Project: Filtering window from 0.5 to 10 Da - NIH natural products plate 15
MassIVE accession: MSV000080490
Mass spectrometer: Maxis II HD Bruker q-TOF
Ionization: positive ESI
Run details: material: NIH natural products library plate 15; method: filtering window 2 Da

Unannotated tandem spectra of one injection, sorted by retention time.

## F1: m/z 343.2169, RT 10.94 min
Mass = 83.0865; 97.1007; 109.1017; 111.1156; 115.0379; 121.1013; 135.1162; 191.1805; 201.1643; 209.1904; 210.1920; 219.1736; 237.1856; 238.1885; 247.1699; 251.1996; 255.1950; 256.1977; 265.1790; 266.1811; 269.2114; 270.2144; 279.1954; 293.1743; 297.2068
height = 2; 4; 2; 4; 4; 2; 3; 8; 2; 51; 5; 4; 23; 4; 6; 3; 40; 4; 11; 2; 100; 11; 2; 2; 15

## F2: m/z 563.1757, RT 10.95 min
Mass = 109.1001; 141.0761; 150.0984; 203.1803; 222.0267; 237.1059; 254.0143; 266.2422; 272.1979; 293.0782; 294.0787; 311.0976; 390.2294; 470.7103
height = 8; 3; 3; 3; 5; 3; 6; 3; 4; 100; 13; 6; 3; 3

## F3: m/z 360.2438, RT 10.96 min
Mass = 75.8929; 96.0911; 97.0664; 115.0414; 116.9670; 133.0319; 152.9859; 153.0892; 156.1021; 157.0847; 161.1316; 163.0758; 173.1259; 177.1614; 190.1221; 191.1788; 195.0629; 196.0720; 201.1058; 201.1707; 209.1926; 222.7804; 229.0487; 237.1868; 238.1866; 247.1646; 251.0393; 255.0235; 255.1904; 269.2089; 272.9363; 282.0320; 287.0385; 297.2024; 315.2098; 323.2614
height = 6; 8; 13; 12; 7; 6; 6; 6; 6; 6; 6; 11; 6; 11; 6; 6; 10; 10; 5; 7; 17; 6; 7; 17; 7; 6; 7; 6; 16; 100; 6; 6; 5; 24; 6; 6

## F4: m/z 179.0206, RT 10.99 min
Mass = 101.0030; 102.0021; 119.0492
height = 100; 2; 8

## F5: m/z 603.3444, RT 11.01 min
Mass = 107.0334; 133.0640; 152.9466; 163.0424; 173.0134; 173.0422; 177.0873; 185.0435; 203.0470; 212.1489; 212.1808; 241.0339; 245.1467; 256.1453; 257.0974; 274.1364; 289.2047; 301.0680; 322.0402; 322.2828; 349.0237; 368.1902; 413.2445; 434.1229; 441.2343; 441.2833; 441.3679; 442.2808; 477.2846; 489.0907; 531.0360
height = 2; 3; 3; 3; 3; 2; 3; 19; 14; 3; 2; 3; 3; 3; 2; 2; 3; 3; 3; 3; 3; 2; 4; 2; 2; 100; 3; 18; 4; 3; 2

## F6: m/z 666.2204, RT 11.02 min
Mass = 81.0715; 156.9277; 173.1389; 175.0589; 189.0902; 199.1402; 237.1273; 248.9962; 260.0798; 262.2193; 279.3214; 291.0331; 302.1174; 315.0086; 319.0950; 320.1189; 320.1630; 322.1865; 329.1205; 330.1149; 348.1277; 349.1314; 367.2639; 450.7216; 466.1627; 499.2409; 511.2693; 514.9797; 545.1041; 550.1514; 589.0535; 601.1913; 608.2060; 611.5737; 647.2582; 666.2112
height = 2; 3; 2; 2; 2; 3; 3; 3; 3; 3; 3; 2; 3; 3; 22; 8; 2; 3; 2; 11; 23; 2; 3; 2; 2; 2; 2; 2; 2; 3; 3; 2; 2; 2; 3; 100

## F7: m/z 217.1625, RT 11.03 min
Mass = 55.0611; 80.9501; 88.8814; 91.0554; 93.0772; 95.0863; 103.9525; 111.0520; 119.0849; 120.0867; 140.0674; 152.9908; 156.0698; 157.0473; 162.0388; 167.1109; 176.9577; 185.0743; 192.7708; 193.9262; 194.0480; 203.0670
height = 2; 8; 2; 4; 3; 3; 2; 2; 100; 18; 2; 3; 3; 2; 2; 3; 3; 3; 2; 2; 3; 2

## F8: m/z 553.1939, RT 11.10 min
Mass = 167.0852; 199.0388; 200.0446; 225.0938; 229.0505; 230.0532; 235.0742; 253.0854; 254.0872; 283.0953; 284.1016; 301.1050; 302.1153
height = 2; 15; 3; 4; 100; 10; 5; 93; 8; 41; 4; 18; 2

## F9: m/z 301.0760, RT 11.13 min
Mass = 165.0186; 166.0231; 183.0288; 191.0338
height = 100; 6; 13; 3

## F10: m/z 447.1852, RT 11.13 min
Mass = 187.0022; 220.9861; 323.0521; 323.1018; 324.0560; 341.0320; 360.0222; 429.0933
height = 8; 4; 100; 5; 6; 2; 3; 3

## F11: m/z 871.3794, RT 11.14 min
Mass = 323.0521; 447.1771; 448.1805
height = 12; 100; 18

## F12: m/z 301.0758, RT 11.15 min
Mass = 165.0184; 166.0218; 183.0311; 184.0326; 191.0299; 229.0515; 301.0715
height = 100; 9; 22; 3; 5; 3; 44

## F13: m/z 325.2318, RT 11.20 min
Mass = 79.0527; 81.0332; 95.0475; 97.0307; 97.0659; 105.0702; 107.0951; 132.0820; 144.0501; 144.0807; 145.0874; 151.1120; 152.1168; 153.1359; 155.0607; 158.0578; 168.9196; 175.1237; 176.1257; 182.1521; 186.9278; 186.9559; 219.1194; 221.0067; 226.1499; 233.0663; 233.2253; 246.9315; 247.2052; 267.2617; 282.1791; 285.2754; 294.1815; 302.6809; 305.1761; 312.6668
height = 3; 5; 8; 3; 2; 3; 2; 2; 2; 100; 7; 46; 4; 2; 2; 2; 3; 55; 4; 9; 10; 3; 3; 2; 4; 4; 2; 14; 3; 3; 7; 11; 17; 3; 3; 3

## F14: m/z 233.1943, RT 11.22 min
Mass = 107.0483; 121.0635; 135.0814; 136.0851; 149.0970; 163.1112; 164.1131; 172.9511; 177.1285; 233.1910
height = 19; 2; 97; 7; 21; 100; 8; 4; 19; 37

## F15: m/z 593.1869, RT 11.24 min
Mass = 75.9380; 79.0421; 95.0998; 127.0724; 131.0491; 222.0289; 235.0321; 252.0379; 254.0181; 284.0295; 293.0784; 294.0850; 311.0921; 323.0886; 324.0949; 438.1664; 542.7860
height = 3; 3; 3; 3; 3; 9; 3; 4; 6; 4; 100; 9; 5; 81; 8; 3; 3

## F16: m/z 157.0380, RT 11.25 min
Mass = 79.0219; 116.0063; 125.0085; 137.0000; 146.0080
height = 100; 20; 6; 4; 11

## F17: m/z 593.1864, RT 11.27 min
Mass = 109.1043; 133.0857; 222.0315; 254.0143; 284.0272; 293.0760; 294.0815; 295.0849; 323.0898; 324.1009; 327.3235; 495.3857; 593.1780
height = 1; 1; 2; 1; 1; 9; 2; 1; 11; 1; 1; 1; 100

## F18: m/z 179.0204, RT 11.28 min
Mass = 101.0028; 119.0497; 120.0515
height = 100; 10; 3

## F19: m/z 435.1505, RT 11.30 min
Mass = 81.0700; 109.0669; 135.0445; 163.0769; 169.0665; 173.0612; 176.0536; 177.0201; 177.0558; 187.0787; 191.0700; 192.0749; 197.0572; 201.0554; 215.0712; 216.0744; 217.0841; 219.0652; 220.0687; 225.0542; 229.0504; 231.0662; 243.0658; 244.0731; 245.0433; 245.0802; 257.0819; 271.0977; 379.1469; 389.1425; 393.0959; 407.1488; 407.2128; 408.1498; 417.1323; 418.1341
height = 3; 7; 7; 4; 3; 4; 3; 4; 18; 7; 23; 3; 4; 5; 24; 3; 4; 100; 8; 10; 26; 4; 85; 38; 3; 11; 11; 3; 5; 10; 9; 84; 4; 18; 14; 3

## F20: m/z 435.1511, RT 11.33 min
Mass = 109.0645; 121.0656; 149.0603; 163.0753; 169.0654; 171.0812; 173.0617; 177.0538; 187.0756; 189.0545; 191.0702; 192.0757; 201.0560; 215.0714; 217.0451; 217.0883; 219.0653; 220.0723; 225.0555; 229.0503; 231.0653; 243.0657; 244.0717; 245.0769; 257.0818; 349.1451; 351.1161; 379.1174; 379.1501; 389.1439; 393.0996; 399.1183; 407.1495; 408.1526; 417.1332; 418.1386
height = 9; 4; 4; 3; 4; 4; 4; 16; 11; 4; 17; 5; 4; 27; 4; 6; 100; 5; 9; 30; 4; 93; 48; 10; 10; 4; 3; 8; 6; 7; 7; 4; 88; 15; 15; 3

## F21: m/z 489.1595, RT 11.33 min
Mass = 213.0529; 214.0602; 215.0670; 269.0755; 283.0583; 297.0734; 298.0807; 299.0867; 457.1266
height = 12; 100; 17; 5; 11; 9; 4; 4; 6

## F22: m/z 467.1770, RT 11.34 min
Mass = 187.0736; 191.0767; 215.0711; 219.0633; 243.0686; 244.0727; 245.0796; 247.0970; 247.1398; 248.0989; 257.0819; 275.0926; 407.1468; 408.1565; 435.1435; 436.1454
height = 2; 2; 4; 13; 8; 6; 3; 100; 5; 7; 5; 12; 19; 2; 89; 18

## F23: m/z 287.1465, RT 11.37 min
Mass = 70.9907; 93.0695; 98.9631; 109.0999; 111.1190; 131.0787; 150.9544; 159.1168; 161.0509; 161.0685; 170.9555; 177.1085; 180.9812; 186.8499; 191.1843; 195.1739; 205.1231; 209.0852; 213.0242; 213.1403; 215.1438; 227.0734; 229.1510; 230.0615; 231.0658; 241.0000; 246.9427; 247.0552; 247.1115; 247.1333; 249.0339; 249.0589; 252.1902; 255.0711; 264.0798; 269.2151
height = 34; 32; 47; 36; 44; 41; 43; 31; 40; 33; 50; 27; 30; 39; 27; 30; 30; 36; 31; 34; 32; 29; 35; 100; 34; 41; 28; 36; 50; 36; 39; 36; 50; 43; 77; 28

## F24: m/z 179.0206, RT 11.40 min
Mass = 101.0027; 102.0059; 119.0508
height = 100; 3; 12

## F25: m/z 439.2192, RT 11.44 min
Mass = 69.0706; 135.0449; 137.0600; 151.0396; 151.0755; 163.0396; 163.0747; 164.0432; 165.0562; 173.0972; 179.0349; 191.0344; 203.1074; 204.1106; 205.1228; 206.1263; 217.1241; 219.0644; 219.1019; 233.0812; 234.0832; 247.0970; 287.0918; 303.0867; 315.0496; 315.0862; 316.0891; 327.0870; 355.1541; 371.1489; 372.1512; 383.1486; 384.1520; 421.2014
height = 3; 4; 24; 6; 14; 42; 2; 4; 2; 2; 4; 5; 46; 4; 100; 10; 2; 2; 13; 21; 2; 13; 3; 5; 7; 14; 2; 3; 5; 42; 7; 52; 10; 2

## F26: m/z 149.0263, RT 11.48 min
Mass = 80.0254; 93.0350; 108.0167; 121.0293; 149.0235
height = 1; 1; 1; 10; 100

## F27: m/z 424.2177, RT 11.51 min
Mass = 105.0731; 137.1354; 163.0380; 165.0192; 177.2276; 199.0141; 203.1782; 267.0862; 298.1198; 301.0716; 352.1531; 353.1587; 368.1474; 369.1466; 406.2034; 407.2057
height = 3; 2; 8; 26; 2; 8; 10; 2; 4; 45; 100; 16; 37; 4; 10; 5

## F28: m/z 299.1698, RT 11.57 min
Mass = 187.0398; 201.0555; 225.0911; 243.1026; 244.1053; 257.1181; 258.1205
height = 8; 15; 3; 100; 13; 74; 9

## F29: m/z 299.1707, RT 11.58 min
Mass = 187.0404; 201.0553; 243.1026; 244.1053; 257.1182; 258.1206
height = 4; 8; 100; 12; 71; 10

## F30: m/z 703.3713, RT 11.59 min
Mass = 321.1460; 322.1482; 405.2039; 406.2082
height = 85; 12; 100; 15

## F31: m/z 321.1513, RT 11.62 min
Mass = 101.0024; 115.0870; 133.1006; 137.1304; 146.1236; 153.9414; 155.0904; 157.1171; 163.0957; 171.1203; 182.0954; 182.9755; 184.9716; 199.0084; 199.9987; 205.1283; 207.1237; 209.7871; 216.9848; 229.0704; 232.1822; 233.1920; 238.0657; 242.2879; 243.1309; 243.2921; 250.0727; 253.0029; 254.0023; 269.0618; 272.0733; 275.1741; 279.1852; 292.1071; 292.1974; 321.1481
height = 5; 2; 2; 2; 2; 2; 2; 3; 2; 3; 2; 4; 2; 2; 3; 7; 4; 3; 4; 6; 2; 2; 13; 5; 2; 3; 2; 8; 2; 3; 2; 2; 2; 5; 2; 100

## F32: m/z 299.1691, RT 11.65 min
Mass = 79.0221; 149.0627; 187.0416; 201.0519; 201.0767; 205.1249; 215.1098; 216.9799; 220.0568; 220.1318; 229.0632; 238.0670; 242.0883; 243.1017; 244.1053; 244.1306; 250.0557; 253.0085; 257.1173; 257.2484; 258.1274; 258.2600; 259.0664; 271.1292
height = 5; 2; 6; 17; 3; 4; 6; 3; 7; 2; 21; 4; 6; 100; 8; 2; 10; 2; 64; 5; 5; 4; 4; 2

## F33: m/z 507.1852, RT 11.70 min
Mass = 109.0666; 121.1007; 124.0829; 145.1089; 149.1355; 151.1108; 161.1367; 162.1349; 163.1414; 169.0955; 173.0579; 191.1431; 193.9511; 204.1846; 205.1487; 239.0137; 258.1631; 263.8377; 265.0833; 266.0909; 284.1964; 299.0524; 300.0513; 315.0475; 316.0468; 316.0750; 317.0158; 365.9584; 373.0619; 400.0208; 400.3071; 453.4478; 455.8808; 467.1677; 478.9360; 489.3853
height = 5; 4; 6; 4; 3; 3; 3; 3; 3; 3; 3; 3; 4; 4; 3; 4; 4; 4; 100; 12; 3; 12; 3; 18; 3; 4; 4; 3; 5; 3; 3; 3; 3; 7; 5; 3

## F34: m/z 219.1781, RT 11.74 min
Mass = 79.0545; 83.0478; 87.0431; 88.9301; 93.0676; 107.0498; 107.0889; 108.9566; 119.0834; 121.1011; 122.1085; 134.9587; 135.8901; 139.1185; 140.9958; 143.1021; 146.0323; 151.9207; 151.9378; 158.0054; 164.0822; 169.0334; 177.0106; 177.9587; 178.1258; 178.9425; 178.9691; 188.0447; 196.9531; 203.9035; 207.0693; 214.9725
height = 2; 14; 4; 4; 2; 3; 4; 2; 5; 100; 21; 11; 3; 3; 3; 3; 4; 3; 2; 3; 3; 3; 4; 3; 4; 12; 7; 4; 8; 2; 3; 4

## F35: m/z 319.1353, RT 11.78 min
Mass = 79.0368; 85.0993; 117.0186; 147.0454; 161.9831; 162.9745; 180.9839; 181.9989; 182.9038; 185.8378; 188.9672; 197.9721; 198.8289; 198.9981; 210.8278; 212.1779; 217.1582; 218.8782; 221.8260; 224.0224; 234.0305; 240.9830; 241.0833; 242.2918; 243.1123; 253.1413; 266.2552; 268.0975; 278.0570; 279.1221; 287.0613; 291.0297; 291.1015; 291.1484; 292.1091; 296.1079
height = 4; 4; 4; 6; 6; 100; 80; 4; 6; 4; 4; 4; 4; 27; 5; 4; 5; 5; 4; 4; 5; 21; 4; 16; 4; 6; 4; 4; 5; 4; 6; 4; 46; 5; 6; 4

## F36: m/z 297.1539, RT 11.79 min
Mass = 223.0761; 241.0862; 242.0899; 255.1009
height = 5; 100; 10; 15

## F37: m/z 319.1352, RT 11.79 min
Mass = 79.0333; 84.9600; 101.0025; 112.0556; 128.9978; 134.9532; 162.9053; 162.9725; 179.1487; 180.9835; 181.9857; 193.0497; 197.9777; 198.9977; 206.0637; 208.0287; 210.9548; 219.0959; 222.9703; 230.2115; 235.1235; 239.9796; 240.1367; 240.9870; 241.1481; 241.9957; 242.2816; 257.1070; 259.0614; 277.2521; 283.1651; 285.1690; 291.1024; 292.1108; 303.1445
height = 10; 21; 6; 6; 3; 7; 6; 78; 6; 65; 6; 4; 9; 13; 4; 4; 6; 4; 5; 4; 7; 6; 13; 46; 4; 16; 16; 4; 7; 5; 5; 7; 100; 11; 4

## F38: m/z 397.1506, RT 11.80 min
Mass = 93.0685; 101.0034; 102.9194; 107.0872; 109.1011; 111.0415; 121.1007; 147.1152; 152.1192; 161.1279; 163.0386; 170.9617; 175.1465; 176.1521; 177.0582; 217.2030; 222.1192; 241.0062; 278.0902; 318.9797; 319.1316; 319.1736; 319.1870; 319.2205; 320.1380; 321.9083; 337.1393; 363.1584
height = 4; 10; 3; 7; 5; 3; 2; 9; 2; 7; 16; 2; 4; 2; 2; 3; 2; 2; 3; 3; 100; 7; 6; 4; 13; 2; 9; 5

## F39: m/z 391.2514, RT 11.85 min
Mass = 98.9789; 104.0620; 106.0833; 109.0999; 123.0466; 149.0189; 149.0554; 156.9975; 160.9929; 167.0338; 169.0825; 171.0975; 173.0605; 187.0755; 189.1667; 199.0196; 201.0170; 206.1636; 207.2038; 224.0609; 225.0590; 234.9529; 265.0920; 266.0703; 267.1382; 288.1105; 301.6995; 302.0622; 308.0896; 313.2365; 329.1097; 331.2224; 333.2192; 338.6991; 359.0211; 363.2332
height = 12; 11; 13; 19; 15; 34; 17; 16; 15; 11; 17; 22; 12; 13; 15; 13; 100; 19; 17; 31; 13; 11; 11; 14; 12; 13; 13; 12; 22; 17; 15; 43; 13; 19; 12; 11

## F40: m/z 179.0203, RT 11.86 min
Mass = 101.0038; 119.0485
height = 100; 8
